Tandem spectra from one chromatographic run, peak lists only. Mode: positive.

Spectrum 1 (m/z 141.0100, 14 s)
[137.0020,0.06], [136.0012,0.78], [118.9914,0.08], [118.0348,0.03], [117.9905,1.00], [100.0244,0.10], [99.9799,0.11], [82.9451,0.46], [80.9481,0.45], [76.9640,0.02], [59.9546,0.03], [58.9538,0.36]

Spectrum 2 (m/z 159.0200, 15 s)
[159.0172,0.03], [141.0065,0.03], [137.0021,0.08], [136.0012,0.81], [118.9914,0.08], [117.9905,1.00], [113.0711,0.02], [101.0598,0.04], [99.9799,0.09], [90.9768,0.03], [64.0162,0.11], [58.9538,0.10]

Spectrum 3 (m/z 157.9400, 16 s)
[154.0117,0.02], [141.0067,0.05], [140.1435,0.04], [136.0012,0.91], [123.1174,0.03], [117.9906,1.00], [102.9703,0.04], [99.9799,0.10], [90.9768,0.11], [84.9599,0.17], [80.9481,0.04], [74.9312,0.05], [64.0162,0.39], [62.9822,0.02], [58.9539,0.09], [58.0656,0.16]

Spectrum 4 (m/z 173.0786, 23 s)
[173.0787,0.71], [149.9405,0.14], [146.9614,0.09], [132.9029,0.04], [131.9299,0.06], [131.0191,0.06], [128.9509,0.14], [123.9454,0.05], [123.0139,0.23], [106.0040,0.08], [105.9349,0.05], [105.0034,1.00], [90.9034,0.05], [86.9928,0.29], [86.0966,0.13], [69.0338,0.07], [68.9825,0.09], [55.9349,0.04]

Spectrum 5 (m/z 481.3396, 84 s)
[432.0870,0.02], [317.2144,0.08], [316.2120,1.00], [216.1236,0.43], [176.0925,0.10], [159.0658,0.04], [136.0758,0.02]

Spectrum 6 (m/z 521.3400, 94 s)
[486.3629,0.13], [485.3589,1.00], [302.1959,0.12], [184.1699,0.10], [128.1069,0.05], [123.1172,0.07], [102.0914,0.92]

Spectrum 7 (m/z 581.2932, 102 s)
[581.2924,0.24], [502.3384,0.20], [501.3361,1.00], [460.8080,0.04], [401.2499,0.05], [368.2948,0.04], [320.2534,0.04], [302.1956,0.04], [290.3310,0.03], [184.1699,0.18], [118.0685,0.48], [109.9927,0.04], [103.0645,0.04], [102.0912,0.36], [86.0963,0.04], [58.0658,0.04]

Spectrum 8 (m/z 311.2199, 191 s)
[311.2189,1.00], [293.2114,0.56], [275.2012,0.68], [156.0777,0.28], [145.1017,0.31], [133.1017,0.32], [125.0967,0.31], [121.1014,0.44], [119.0860,0.30], [109.1015,0.35], [107.0856,0.42], [105.0704,0.26], [95.0855,0.55], [93.0699,0.41], [91.0545,0.28], [81.0701,0.63], [69.0702,0.41], [67.0546,0.42]

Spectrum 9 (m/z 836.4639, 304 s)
[269.1377,0.03], [201.1120,0.05], [183.1019,0.22], [169.0863,0.10], [115.0755,0.11], [101.0598,0.24], [83.0493,1.00], [69.0338,0.10], [55.0548,0.07]

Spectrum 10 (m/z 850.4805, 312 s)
[301.1648,0.03], [283.1536,0.04], [201.1126,0.07], [183.1017,0.30], [115.0756,0.12], [101.0599,0.24], [83.0494,1.00], [55.0548,0.09]

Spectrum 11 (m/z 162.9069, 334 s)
[146.0710,0.04], [140.0817,0.05], [139.0267,1.00], [135.0911,0.05], [123.0790,0.05], [122.0836,0.03], [122.0711,0.17], [122.0002,0.04], [121.0757,0.04], [121.0161,0.88], [113.9635,0.12], [111.8533,0.03], [107.0856,0.04], [105.0336,0.04], [98.0002,0.05], [88.0842,0.03], [55.0442,0.02]

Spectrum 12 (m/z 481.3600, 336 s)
[468.9227,0.54], [381.8657,0.53], [264.2498,0.47], [123.1166,0.82], [109.1013,0.51], [107.0851,0.48], [101.0709,0.72], [89.0595,0.81], [86.1151,0.38], [80.9482,1.00], [71.0860,0.56], [69.0703,0.51], [63.0160,0.38], [57.0705,0.42]

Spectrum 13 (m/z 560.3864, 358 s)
[516.3320,0.31], [515.3231,0.28], [468.4620,0.26], [459.2661,1.00], [403.2026,0.99], [314.3413,0.27], [270.7149,0.24], [58.9912,0.21], [57.0703,0.24]

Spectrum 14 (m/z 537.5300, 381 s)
[537.5361,0.05], [535.3788,0.03], [391.7762,0.03], [299.3056,0.21], [283.2825,0.06], [282.2787,1.00], [281.2946,0.34], [248.8064,0.03], [130.9402,0.02], [119.9592,0.02], [111.0075,0.03]

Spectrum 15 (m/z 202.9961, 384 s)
[162.9075,0.07], [162.0429,1.00], [139.0269,0.11], [107.0512,0.06], [71.8931,0.06]

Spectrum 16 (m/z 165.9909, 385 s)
[149.0712,0.29], [148.0870,0.15], [133.9746,0.03], [126.0660,0.11], [125.9722,0.13], [125.0821,0.18], [125.0710,0.13], [124.0871,1.00], [121.0759,0.04], [116.9719,0.12], [115.9640,0.14], [102.9564,0.11], [84.9461,0.03], [84.0446,0.62], [83.0605,0.04]

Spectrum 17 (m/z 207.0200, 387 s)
[184.0014,0.12], [166.0977,0.18], [165.9914,0.07], [165.1137,0.69], [156.9906,0.05], [149.0713,0.02], [148.0870,0.15], [133.9748,0.32], [124.0871,0.14], [116.9719,0.06], [115.9642,1.00], [83.0606,0.12]

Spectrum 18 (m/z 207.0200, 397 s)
[190.0979,0.02], [184.0019,0.17], [166.0974,0.16], [165.9908,0.10], [165.1137,0.88], [156.9904,0.03], [149.0713,0.06], [148.0870,0.13], [133.9748,0.42], [125.0708,0.02], [124.0872,0.22], [116.9724,0.03], [115.9642,1.00], [84.0444,0.02], [83.0606,0.14], [80.9481,0.07], [73.0652,0.06], [66.0345,0.02]

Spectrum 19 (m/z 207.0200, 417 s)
[184.0016,0.17], [166.0974,0.13], [165.9911,0.09], [165.1137,0.65], [156.9908,0.07], [149.0711,0.06], [148.0872,0.09], [133.9747,0.36], [124.0871,0.14], [116.9719,0.07], [115.9641,1.00], [83.0605,0.09], [80.9481,0.10], [73.0650,0.05]

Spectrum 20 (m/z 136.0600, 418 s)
[136.0620,1.00], [119.0672,0.03], [94.0654,0.04], [71.0295,0.03], [54.9835,0.02], [52.9298,0.02]

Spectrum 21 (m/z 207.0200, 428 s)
[190.0974,0.06], [184.0017,0.18], [166.0978,0.19], [165.9909,0.08], [165.1137,0.83], [156.9909,0.08], [149.0711,0.09], [148.0877,0.14], [133.9749,0.37], [124.0870,0.20], [116.9723,0.02], [115.9642,1.00], [83.0607,0.15], [80.9481,0.14], [73.0652,0.03]

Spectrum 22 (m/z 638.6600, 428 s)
[623.0921,0.05], [593.5980,0.22], [507.2806,0.06], [346.7766,0.05], [327.3379,0.25], [311.3146,0.06], [310.3094,1.00], [309.3238,0.38], [299.3070,0.04], [120.0342,0.04]

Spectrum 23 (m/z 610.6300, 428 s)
[565.5668,0.13], [327.3377,0.25], [310.3088,0.70], [309.3254,0.34], [299.3052,0.12], [283.2816,0.05], [282.2786,1.00], [281.2952,0.28], [139.1691,0.06]

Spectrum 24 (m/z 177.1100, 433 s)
[171.9487,0.14], [161.1079,0.04], [159.0912,0.05], [153.9371,1.00], [149.0823,0.04], [137.0946,0.04], [136.1001,0.05], [136.0869,0.27], [135.9262,0.41], [135.0918,0.15], [135.0550,0.07], [119.0491,0.20], [118.9673,0.05], [108.0811,0.04], [95.0604,0.05], [94.8999,0.16], [88.0214,0.05], [58.0656,0.04]

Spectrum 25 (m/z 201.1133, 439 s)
[201.1144,1.00], [160.0870,0.05], [141.0653,0.05], [128.1437,0.23], [102.8964,0.05], [101.0598,0.06], [90.9773,0.04], [82.9453,0.06], [77.0318,0.04]

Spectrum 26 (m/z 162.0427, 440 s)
[162.0429,1.00], [140.0815,0.06], [139.0268,0.99], [123.0793,0.02], [122.0837,0.07], [122.0710,0.10], [121.9997,0.03], [121.0760,0.04], [121.0162,0.83], [98.0003,0.03], [90.9765,0.09]

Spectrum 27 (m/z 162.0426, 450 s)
[162.0427,1.00], [145.0759,0.02], [140.0814,0.08], [139.0267,0.94], [135.0906,0.02], [134.0716,0.02], [122.0837,0.12], [122.0713,0.08], [121.0766,0.13], [121.0162,0.80], [97.9999,0.03], [94.0651,0.02], [90.9765,0.12], [80.9479,0.03], [59.0607,0.03]

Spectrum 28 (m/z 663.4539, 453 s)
[607.3904,0.19], [551.3304,0.48], [543.0601,0.06], [496.2696,0.08], [495.2656,1.00], [439.2040,0.60], [384.1430,0.05], [383.1408,0.41], [327.0781,0.11], [219.2229,0.04], [211.9956,0.04], [114.9756,0.04], [80.9480,0.05], [57.0704,0.21]

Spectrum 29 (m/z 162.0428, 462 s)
[162.0430,0.87], [159.1342,0.02], [146.0709,0.02], [145.0751,0.03], [140.0816,0.09], [139.0268,1.00], [135.0916,0.04], [123.0789,0.04], [122.0965,0.02], [122.0837,0.11], [122.0710,0.11], [121.0757,0.12], [121.0162,0.85], [114.0030,0.02], [104.9571,0.02], [98.0003,0.02], [94.0651,0.03], [90.9767,0.21]

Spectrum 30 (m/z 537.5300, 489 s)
[320.7049,0.03], [299.3059,0.26], [283.2831,0.09], [282.2785,1.00], [281.2944,0.34], [255.7108,0.03], [229.2899,0.03], [227.2389,0.03], [216.9229,0.04], [90.9770,0.03], [82.9452,0.03], [80.9479,0.17]

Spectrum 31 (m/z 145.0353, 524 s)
[122.0193,0.51], [121.9662,0.17], [120.9809,0.11], [118.9675,0.04], [116.9721,0.03], [102.9703,0.23], [100.1121,0.05], [99.0440,0.06], [97.0077,0.04], [85.9633,0.03], [85.0285,0.02], [84.9598,1.00], [62.9295,0.03], [56.9653,0.04]

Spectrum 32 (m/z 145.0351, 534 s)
[127.0391,0.03], [122.0193,0.37], [121.9662,0.09], [120.9809,0.10], [118.9676,0.04], [116.9724,0.03], [102.9703,0.22], [100.1122,0.04], [99.0441,0.08], [97.0077,0.03], [85.9633,0.03], [85.0286,0.03], [84.9599,1.00], [71.0494,0.03], [56.9653,0.03]

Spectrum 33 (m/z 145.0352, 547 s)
[122.0193,0.54], [121.9662,0.08], [120.9809,0.10], [118.9675,0.02], [102.9703,0.25], [100.1121,0.04], [99.0441,0.07], [97.0078,0.04], [85.9631,0.03], [85.0285,0.03], [84.9598,1.00], [71.0495,0.02], [56.9653,0.03]

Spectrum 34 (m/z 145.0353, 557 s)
[127.0390,0.02], [122.0193,0.55], [121.9662,0.07], [120.9809,0.10], [102.9703,0.23], [100.1120,0.04], [99.0442,0.07], [97.0076,0.04], [85.9632,0.02], [85.0286,0.02], [84.9599,1.00], [71.0495,0.02], [56.9653,0.04]

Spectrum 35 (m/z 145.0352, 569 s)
[127.0388,0.02], [122.0193,0.58], [121.9663,0.05], [120.9809,0.10], [102.9703,0.24], [100.1121,0.04], [99.0441,0.07], [97.0077,0.04], [85.9632,0.02], [85.0285,0.02], [84.9598,1.00], [71.0494,0.02], [56.9652,0.04]

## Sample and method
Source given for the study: environmental samples
Instrument: Q Exactive
Preparation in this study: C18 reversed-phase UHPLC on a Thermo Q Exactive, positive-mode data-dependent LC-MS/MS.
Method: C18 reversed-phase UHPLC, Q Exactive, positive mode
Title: EMP 500 Metabolomics
Keywords: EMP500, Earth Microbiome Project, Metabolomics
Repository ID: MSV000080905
